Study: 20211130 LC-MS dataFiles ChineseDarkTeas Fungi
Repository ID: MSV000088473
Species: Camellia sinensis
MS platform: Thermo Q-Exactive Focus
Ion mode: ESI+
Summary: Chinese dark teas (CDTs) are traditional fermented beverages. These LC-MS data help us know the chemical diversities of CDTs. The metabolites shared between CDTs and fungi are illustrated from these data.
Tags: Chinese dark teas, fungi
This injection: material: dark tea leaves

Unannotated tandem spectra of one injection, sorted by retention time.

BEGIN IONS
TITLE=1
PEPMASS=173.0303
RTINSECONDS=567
80.993 5
97.008 7
99.003 25
104.009 6
122.019 72
126.998 5
132.004 25
150.014 100
173.030 4
END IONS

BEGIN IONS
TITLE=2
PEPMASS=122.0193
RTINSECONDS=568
56.965 22
60.987 4
61.008 3
70.013 12
78.997 8
79.018 40
80.993 3
88.023 15
97.008 33
99.004 15
104.009 3
122.019 100
END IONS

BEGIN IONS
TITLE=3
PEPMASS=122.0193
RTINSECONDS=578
50.014 2
56.965 28
60.987 10
61.053 2
70.013 17
76.988 2
78.997 13
79.018 34
80.993 4
88.023 10
97.008 14
99.003 11
100.961 3
104.009 3
122.020 100
END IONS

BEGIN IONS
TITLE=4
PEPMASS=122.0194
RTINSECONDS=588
56.965 28
60.987 6
61.008 3
70.013 19
78.997 23
79.018 59
80.993 6
81.000 3
88.023 16
97.008 15
99.003 6
104.009 5
122.019 100
END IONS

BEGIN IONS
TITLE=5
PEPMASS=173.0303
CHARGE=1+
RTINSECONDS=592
80.993 6
97.008 7
99.004 28
104.009 6
122.019 73
132.004 22
150.014 100
END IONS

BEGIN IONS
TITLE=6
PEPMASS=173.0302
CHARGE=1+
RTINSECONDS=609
80.993 6
97.008 6
99.003 28
104.009 7
122.019 74
132.004 22
150.014 100
END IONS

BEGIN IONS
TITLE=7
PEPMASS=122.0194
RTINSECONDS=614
56.965 28
60.987 2
70.013 11
78.997 8
79.018 48
80.993 3
88.023 14
97.008 30
99.003 14
104.009 4
122.019 100
END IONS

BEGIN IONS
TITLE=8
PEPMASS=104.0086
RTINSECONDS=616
58.065 4
60.081 6
60.958 100
72.009 17
78.997 15
81.015 50
90.020 14
97.008 42
99.003 20
END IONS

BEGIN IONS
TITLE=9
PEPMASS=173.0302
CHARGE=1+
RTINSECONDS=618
80.993 6
97.008 6
99.003 29
104.009 7
122.019 76
132.004 22
150.014 100
END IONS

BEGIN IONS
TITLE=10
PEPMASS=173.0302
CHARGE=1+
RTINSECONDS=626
80.993 10
99.003 20
104.009 13
122.020 73
132.004 29
150.014 100
END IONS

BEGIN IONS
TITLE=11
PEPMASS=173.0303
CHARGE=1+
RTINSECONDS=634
80.993 7
97.008 7
99.004 31
104.009 8
122.019 79
132.004 23
150.014 100
END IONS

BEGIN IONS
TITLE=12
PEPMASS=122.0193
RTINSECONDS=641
56.965 21
60.987 3
61.008 3
70.013 13
78.997 10
79.018 43
80.993 3
88.023 15
97.008 29
99.003 13
104.009 4
122.019 100
END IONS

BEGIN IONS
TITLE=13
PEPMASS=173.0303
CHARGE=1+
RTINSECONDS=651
80.993 16
99.003 23
104.009 19
122.020 70
126.999 5
132.004 32
150.014 100
END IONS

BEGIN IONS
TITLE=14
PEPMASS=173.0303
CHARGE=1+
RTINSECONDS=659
80.993 15
99.003 27
104.009 17
122.019 60
132.004 31
150.014 100
END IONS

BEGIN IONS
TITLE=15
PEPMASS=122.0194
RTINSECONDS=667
56.965 24
60.987 3
70.013 14
78.997 7
79.018 44
80.993 4
88.023 18
97.008 29
99.003 14
104.009 4
122.020 100
END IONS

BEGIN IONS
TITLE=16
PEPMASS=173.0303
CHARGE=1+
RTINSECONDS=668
80.993 8
99.003 22
104.009 15
122.019 68
132.004 29
150.015 100
END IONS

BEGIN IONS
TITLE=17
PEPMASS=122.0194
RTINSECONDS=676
56.965 23
60.987 6
61.008 2
70.013 11
78.997 5
79.018 47
80.993 3
88.023 19
97.008 19
99.003 13
104.009 4
116.957 3
122.020 100
END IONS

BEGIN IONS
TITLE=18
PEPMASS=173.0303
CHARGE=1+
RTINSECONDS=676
80.993 5
97.008 7
99.004 28
104.009 6
122.019 77
132.004 23
150.014 100
END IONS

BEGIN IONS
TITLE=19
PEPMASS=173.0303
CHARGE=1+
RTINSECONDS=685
80.993 7
97.008 8
99.004 31
104.009 6
122.020 74
132.004 20
150.014 100
END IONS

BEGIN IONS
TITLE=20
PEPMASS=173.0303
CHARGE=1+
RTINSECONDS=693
99.003 20
104.009 16
122.019 64
132.004 28
150.015 100
END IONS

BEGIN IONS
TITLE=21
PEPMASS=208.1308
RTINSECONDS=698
56.965 5
84.960 100
102.970 18
120.981 8
125.987 13
143.997 42
162.007 5
208.131 36
END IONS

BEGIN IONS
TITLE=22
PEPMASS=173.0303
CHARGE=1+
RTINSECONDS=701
80.993 7
99.003 23
104.009 19
122.019 73
126.999 5
132.004 35
150.014 100
END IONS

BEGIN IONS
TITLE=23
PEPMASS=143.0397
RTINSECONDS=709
56.965 30
60.958 4
61.008 4
70.013 33
78.997 7
79.018 100
85.076 5
88.023 32
97.008 23
100.112 4
102.013 5
114.115 16
120.024 50
END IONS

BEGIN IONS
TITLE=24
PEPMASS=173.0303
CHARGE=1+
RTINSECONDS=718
80.993 6
97.008 6
99.003 30
104.009 6
122.020 73
132.004 26
150.014 100
END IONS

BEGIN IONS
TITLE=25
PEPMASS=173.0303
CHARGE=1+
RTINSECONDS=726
80.993 6
97.008 7
99.003 29
104.009 7
122.019 77
132.004 24
150.014 100
END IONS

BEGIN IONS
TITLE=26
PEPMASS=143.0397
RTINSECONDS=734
56.965 34
61.008 5
70.013 37
78.997 6
79.018 100
85.076 5
88.023 37
97.008 20
100.112 4
102.013 5
114.115 15
120.024 44
END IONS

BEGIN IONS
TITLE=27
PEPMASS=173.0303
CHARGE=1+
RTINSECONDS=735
80.993 7
97.008 8
99.003 28
104.009 7
122.020 78
126.998 4
132.004 24
150.014 100
END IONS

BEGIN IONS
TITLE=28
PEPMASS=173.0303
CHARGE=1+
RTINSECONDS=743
80.993 5
97.008 8
99.004 30
104.008 6
122.020 74
126.999 4
132.004 22
150.014 100
END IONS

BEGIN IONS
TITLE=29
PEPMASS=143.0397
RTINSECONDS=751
56.965 34
61.008 6
70.013 36
78.997 5
79.018 100
85.076 4
88.023 30
97.008 17
100.112 4
114.115 13
120.024 35
END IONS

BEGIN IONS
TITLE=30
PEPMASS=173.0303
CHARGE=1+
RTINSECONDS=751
80.993 6
97.008 5
99.003 26
104.009 5
122.019 69
126.999 4
132.004 22
150.014 100
END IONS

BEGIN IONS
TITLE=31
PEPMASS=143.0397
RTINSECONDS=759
56.965 28
61.007 5
70.013 38
78.997 6
79.018 100
88.023 31
97.008 16
100.112 4
114.115 14
120.024 32
END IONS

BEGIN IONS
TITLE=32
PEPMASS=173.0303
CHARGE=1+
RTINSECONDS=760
80.993 6
97.008 7
99.003 30
104.009 6
122.019 76
132.004 22
150.014 100
173.030 5
END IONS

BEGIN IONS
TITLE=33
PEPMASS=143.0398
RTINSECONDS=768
56.965 32
61.007 6
70.013 33
78.997 6
79.018 100
88.023 36
97.008 15
114.115 13
120.024 32
END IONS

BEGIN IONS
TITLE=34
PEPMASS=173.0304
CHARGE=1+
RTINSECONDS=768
80.993 6
97.008 6
99.003 29
104.009 6
122.020 70
132.004 23
150.014 100
173.031 4
END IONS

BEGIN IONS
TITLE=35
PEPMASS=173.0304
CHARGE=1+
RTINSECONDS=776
80.993 5
97.008 6
99.004 29
104.009 8
122.020 76
126.998 4
132.004 22
150.015 100
END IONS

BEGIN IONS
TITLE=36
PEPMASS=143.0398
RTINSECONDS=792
56.965 29
61.008 5
70.013 31
78.997 4
79.018 100
88.023 35
97.008 13
114.116 13
120.024 27
END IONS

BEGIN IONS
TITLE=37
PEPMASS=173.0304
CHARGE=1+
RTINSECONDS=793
80.993 6
97.008 6
99.004 29
104.009 8
122.020 84
126.999 5
132.004 23
150.014 100
END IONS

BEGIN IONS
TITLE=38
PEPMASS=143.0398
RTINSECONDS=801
56.965 26
61.007 5
70.013 35
78.997 5
79.018 100
88.023 30
97.008 11
114.115 10
120.024 25
END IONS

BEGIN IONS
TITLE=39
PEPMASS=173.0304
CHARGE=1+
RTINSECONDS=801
80.993 5
97.008 6
99.004 27
104.009 8
122.020 76
132.004 22
150.015 100
173.030 5
END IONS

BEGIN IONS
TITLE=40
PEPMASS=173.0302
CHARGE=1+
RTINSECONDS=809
80.993 7
97.008 6
99.004 29
104.009 8
122.019 79
132.004 20
150.014 100
173.030 6
END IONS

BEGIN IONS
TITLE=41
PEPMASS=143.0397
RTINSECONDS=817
56.965 31
61.007 6
70.013 34
78.997 4
79.018 100
88.023 30
97.008 11
114.115 10
120.024 23
END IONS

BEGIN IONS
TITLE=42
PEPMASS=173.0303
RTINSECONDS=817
80.993 5
97.008 7
99.003 27
104.009 7
122.019 79
132.004 24
150.014 100
173.031 4
END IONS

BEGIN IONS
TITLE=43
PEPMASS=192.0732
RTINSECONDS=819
56.965 21
68.952 17
68.982 5
82.014 12
86.993 18
100.025 22
105.004 19
110.009 6
118.984 15
127.989 6
128.019 100
130.065 69
146.030 21
151.035 5
192.073 5
END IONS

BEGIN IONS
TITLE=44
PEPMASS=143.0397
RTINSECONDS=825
56.965 30
61.008 6
70.013 33
78.997 4
79.018 100
88.023 29
97.008 11
100.112 4
114.115 11
120.024 23
END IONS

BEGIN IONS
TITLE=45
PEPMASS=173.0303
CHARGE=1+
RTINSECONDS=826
80.993 5
97.008 6
99.003 29
104.009 7
122.020 76
132.004 23
150.014 100
END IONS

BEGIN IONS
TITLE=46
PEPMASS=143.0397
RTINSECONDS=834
56.965 29
61.008 5
70.013 33
78.997 5
79.018 100
88.023 31
97.008 10
100.112 5
114.115 10
120.024 21
END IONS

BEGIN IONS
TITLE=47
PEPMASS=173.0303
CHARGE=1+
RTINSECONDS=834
80.993 5
97.008 7
99.003 30
104.009 6
122.019 77
132.004 22
150.014 100
173.031 4
END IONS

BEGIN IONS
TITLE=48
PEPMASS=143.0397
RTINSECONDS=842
56.965 29
61.007 5
70.013 33
79.018 100
88.023 31
97.008 9
114.115 10
120.024 22
END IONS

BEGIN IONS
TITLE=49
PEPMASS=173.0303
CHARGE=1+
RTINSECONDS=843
80.993 10
99.004 20
104.009 19
122.019 76
132.004 31
150.015 100
END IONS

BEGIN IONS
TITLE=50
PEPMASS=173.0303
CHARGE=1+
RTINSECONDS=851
80.993 6
99.003 24
104.009 15
122.019 64
132.004 34
150.014 100
END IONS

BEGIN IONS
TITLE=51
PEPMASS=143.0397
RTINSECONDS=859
56.965 28
61.008 6
70.013 32
79.018 100
88.023 32
97.008 8
100.112 4
114.115 9
120.024 19
END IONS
